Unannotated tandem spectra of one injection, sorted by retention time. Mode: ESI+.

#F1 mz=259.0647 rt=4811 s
107.1025	0.08
109.9775	0.08
122.9115	0.13
133.0459	0.07
135.1584	0.07
151.0850	0.11
153.0534	0.09
156.9553	0.39
160.9525	0.06
163.0819	0.08
167.0986	0.06
175.0919	0.34
177.1611	0.11
179.1239	0.07
181.1052	0.08
199.1470	0.43
201.0851	0.32
203.2222	0.29
211.1429	0.08
213.1370	0.29
217.1085	0.84
218.1017	0.20
223.1126	0.14
224.2173	0.17
225.1867	0.15
231.2384	0.25
241.1516	1.00
242.1774	0.88

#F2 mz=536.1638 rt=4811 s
100.1122	0.08
147.0657	0.04
149.0449	0.57
167.0555	0.12
221.0843	0.12
223.0635	0.11
225.0428	0.05
239.0947	0.06
281.0514	0.84
299.0620	1.00
326.9657	0.08
341.0179	0.10
344.9765	0.21
359.0286	0.15
415.0367	0.46
417.8572	0.05
476.8718	0.05

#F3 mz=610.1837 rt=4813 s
100.1122	0.05
149.0450	0.17
221.0844	0.27
239.0951	0.12
266.9991	0.05
281.0513	0.16
283.2636	0.09
285.0099	0.29
299.0617	0.17
344.9771	0.05
355.0701	1.00
400.9847	0.12
415.0373	0.09
418.9961	0.07

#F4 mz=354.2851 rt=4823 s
103.0511	1.00
175.0409	0.72
336.3971	0.07
337.1995	0.30

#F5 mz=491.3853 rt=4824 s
392.2018	0.04
403.3806	0.07
417.3495	0.05
431.3637	0.11
433.2479	0.08
435.1996	0.10
455.3222	0.09
473.3706	1.00
474.3199	0.14
482.9005	0.08

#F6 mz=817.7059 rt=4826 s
183.9769	1.00
184.9854	0.15
186.0025	0.06
677.6826	0.06
757.7896	0.08
759.5778	0.06
799.0009	0.07
799.7800	0.40
800.5990	0.10

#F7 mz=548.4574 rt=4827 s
100.1122	1.00
101.1155	0.12
305.1379	0.06
306.1423	0.04

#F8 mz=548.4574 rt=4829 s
237.1429	0.05
305.2917	0.14
306.2742	0.09
348.4280	0.05
357.0849	0.05
418.2984	0.11
419.3289	0.06
431.2277	0.04
447.5044	0.07
448.3861	0.15
449.3619	0.38
454.1980	0.05
460.7388	0.08
461.4917	0.07
473.4887	0.05
475.4993	0.12
488.3296	0.36
489.2836	0.09
490.2987	0.13
491.2240	0.06
492.4522	0.05
502.5836	0.06
505.5612	0.05
512.4205	0.09
513.3706	0.11
530.3914	1.00
531.4557	0.46
539.8524	0.05

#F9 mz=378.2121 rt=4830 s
99.0064	0.22
100.0762	0.27
111.0931	0.10
113.0586	0.12
115.0337	0.11
123.0582	0.12
137.0792	0.07
142.0794	0.13
153.1488	0.08
155.1193	0.07
191.0833	0.07
195.1471	0.09
248.1880	0.07
262.1543	0.08
279.2384	0.06
289.1483	0.11
317.1609	0.09
318.1046	0.20
319.2232	0.20
320.2115	0.20
321.2889	0.07
333.1982	0.12
336.3387	0.08
341.2086	0.06
342.3848	0.05
343.2196	0.13
360.2315	1.00
361.1920	0.72

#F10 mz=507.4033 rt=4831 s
253.0807	0.04
419.3258	0.08
433.2759	0.06
443.5226	0.05
447.3063	0.19
448.4005	0.07
449.2805	0.15
450.0298	0.21
461.4098	0.17
462.3625	0.65
463.3462	0.06
471.4770	0.16
488.5541	0.06
489.4191	1.00
490.4574	0.12

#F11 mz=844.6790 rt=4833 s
184.0161	1.00
184.9536	0.07
393.0045	0.05
659.6603	0.09
756.7802	0.04
770.3546	0.06
771.1836	0.04
784.7241	0.07
826.7830	0.29
827.7107	0.06

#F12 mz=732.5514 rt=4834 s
183.9714	1.00
591.6377	0.07
672.6753	0.04
714.5621	0.40
715.6104	0.18

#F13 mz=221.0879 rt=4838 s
102.9526	0.03
104.9682	0.07
116.9682	0.05
118.9838	0.60
132.9994	0.04
161.0307	0.43
179.0413	0.14
221.0879	1.00

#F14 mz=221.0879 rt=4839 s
119.1226	0.06
121.1190	0.06
123.1356	0.09
125.0640	0.08
135.0613	0.04
137.0976	0.07
147.1863	0.09
149.1497	0.10
151.1561	0.06
161.0462	0.49
163.1225	0.22
164.0684	0.05
165.1575	0.28
175.1626	0.28
177.1489	0.10
179.1306	0.15
180.0258	0.05
185.1624	0.04
193.1675	0.18
203.0791	1.00
204.0681	0.18

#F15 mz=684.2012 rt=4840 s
100.1121	0.06
149.0448	0.32
167.0550	0.07
221.0841	0.39
223.0636	0.06
225.0427	0.30
239.0946	0.19
281.0505	0.15
285.0091	0.22
299.0611	0.16
341.0175	0.72
355.0696	0.62
359.0282	1.00
400.9843	0.12
418.9956	0.06
429.0882	0.34
475.0038	0.06
569.4031	0.06

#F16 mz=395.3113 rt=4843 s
95.0986	0.04
108.9850	0.08
111.0567	0.05
123.0513	0.09
125.0793	0.08
137.1034	0.08
151.1516	0.15
165.0272	0.07
179.1445	0.05
191.1591	0.05
193.1631	0.06
207.1648	0.04
221.1534	0.07
281.1523	0.05
307.2313	0.06
323.2147	0.04
335.2036	0.27
337.1756	0.09
349.3442	0.12
353.2240	0.04
359.2864	0.18
377.2643	1.00
378.2100	0.17

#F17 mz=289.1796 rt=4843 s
106.0863	0.49
107.0896	0.14
116.9089	0.11
124.9992	0.05
144.9400	0.14
162.9737	0.05
172.9713	1.00
174.9143	0.65
174.9713	0.04
190.9816	0.05
224.9647	0.05
227.1998	0.05
228.2037	0.18
229.0341	0.37
271.1689	0.06
271.2056	0.07
289.1753	0.22

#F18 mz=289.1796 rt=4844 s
97.1172	0.08
106.1386	0.68
107.1206	0.19
109.1180	0.07
135.1714	0.04
153.1308	0.05
173.1254	0.05
177.1972	0.06
187.0305	0.05
189.2371	0.08
191.2278	0.06
215.2272	0.09
225.0763	0.10
227.1381	0.04
229.0622	0.70
230.0616	0.23
231.1964	0.16
232.2218	0.05
233.2037	0.05
243.1643	0.11
246.1430	0.04
247.1928	0.12
253.3069	0.11
271.1913	1.00
272.2477	0.27
280.8136	0.07

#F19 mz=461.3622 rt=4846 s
100.1120	0.12
149.0232	1.00
255.1203	0.08
387.1701	0.10

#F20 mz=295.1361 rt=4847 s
123.1548	0.05
137.0202	0.05
149.0356	0.07
179.0485	0.05
195.1923	0.05
207.0745	0.08
235.1011	0.13
236.9919	1.00
249.2308	0.05
252.9683	0.07
259.1879	0.10
267.2461	0.05
277.1434	0.68
278.1985	0.05

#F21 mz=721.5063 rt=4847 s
100.1118	0.06
184.0732	1.00
185.0764	0.13

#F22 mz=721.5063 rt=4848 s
184.0157	0.36
459.4226	0.08
461.2979	0.07
469.5390	0.08
477.2361	0.07
485.4087	0.09
491.4299	0.07
531.3778	0.09
547.5485	0.08
561.4722	0.09
575.4905	0.09
591.4098	0.15
617.4261	0.08
623.5358	0.10
633.5560	0.12
647.4460	0.21
659.7092	0.08
660.8473	0.11
661.5782	0.50
663.3783	0.17
664.5365	0.09
665.4750	0.10
675.5824	0.08
677.3549	0.08
685.5774	0.10
689.4910	0.09
703.5889	1.00
704.6180	0.23

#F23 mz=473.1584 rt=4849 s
100.1122	0.05
103.0754	0.09
116.9681	0.35
123.0413	0.04
195.0358	1.00
209.0783	0.04
237.0823	0.10
267.1204	0.05
361.1562	0.12
417.2206	0.06

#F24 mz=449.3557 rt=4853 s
85.1102	0.24
99.0947	0.25
141.0248	0.73
142.0676	0.53
143.1302	0.16
148.9919	0.05
150.0034	0.04
289.1489	0.44
290.1070	1.00
291.1077	0.94
307.2004	0.06
308.1570	0.29
309.1390	0.38
319.3007	0.04
361.1433	0.08
387.3916	0.05
389.3105	0.19
391.2921	0.07
403.3148	0.05
413.4116	0.07
430.3305	0.04
431.3384	0.65
432.2222	0.12
433.1758	0.10

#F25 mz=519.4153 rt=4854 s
123.0927	0.06
255.1920	0.04
263.2256	0.05
281.0851	0.06
305.2458	0.05
313.1497	0.05
327.2498	0.06
387.1597	0.07
389.3167	0.05
419.3603	0.08
420.3793	0.07
431.2833	0.06
445.3814	0.10
457.4438	0.08
459.2551	0.20
459.9973	0.07
461.3468	0.20
473.4067	0.05
474.3938	0.08
475.4584	0.06
483.3803	0.16
484.4393	0.05
501.3926	1.00
502.3774	0.17
503.1795	0.10
519.4205	0.66

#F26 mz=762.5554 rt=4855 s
100.1122	1.00
184.0732	1.00
495.2664	0.08
551.3280	0.15
607.3912	0.11

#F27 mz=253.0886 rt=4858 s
151.0976	0.05
169.0237	0.07
193.0505	0.11
195.0482	0.32
207.0332	0.07
210.9523	1.00
217.1283	0.12
235.0949	0.59
236.0895	0.04

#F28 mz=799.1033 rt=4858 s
100.1124	0.10
146.9816	0.13
169.8676	0.05
184.0733	1.00
185.0775	0.08
265.9924	0.04
427.0660	0.05
428.0640	0.05
429.0657	0.29
469.2498	0.04
560.5812	0.04
593.5955	0.07
739.5709	0.06
781.7640	0.05

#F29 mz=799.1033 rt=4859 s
184.1039	0.28
411.1252	0.07
421.3006	0.05
429.0435	0.15
431.1420	0.05
459.4458	0.06
483.4940	0.05
525.5696	0.05
547.4551	0.08
597.6975	0.08
605.0964	0.09
611.4827	0.05
630.9083	0.05
657.6400	0.09
658.7666	0.05
668.2032	0.04
669.5487	0.05
725.6161	0.09
738.8418	0.07
739.6350	0.67
740.6908	0.29
741.6312	0.10
755.2385	0.07
763.7561	0.08
765.3215	0.05
780.7944	0.66
781.8342	1.00
782.6279	0.09

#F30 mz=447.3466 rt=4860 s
85.1053	0.21
99.0916	0.17
141.0563	0.77
148.9711	0.07
288.2676	0.09
289.1302	1.00
307.1996	0.36

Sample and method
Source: Mus musculus
Instrument: LTQ Orbitrap Velos Pro
Material: lung
Time: 2 days
Method: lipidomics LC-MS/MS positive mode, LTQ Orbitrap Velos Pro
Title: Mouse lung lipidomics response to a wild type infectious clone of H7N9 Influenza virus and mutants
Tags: omics, lipidomics, H7N9
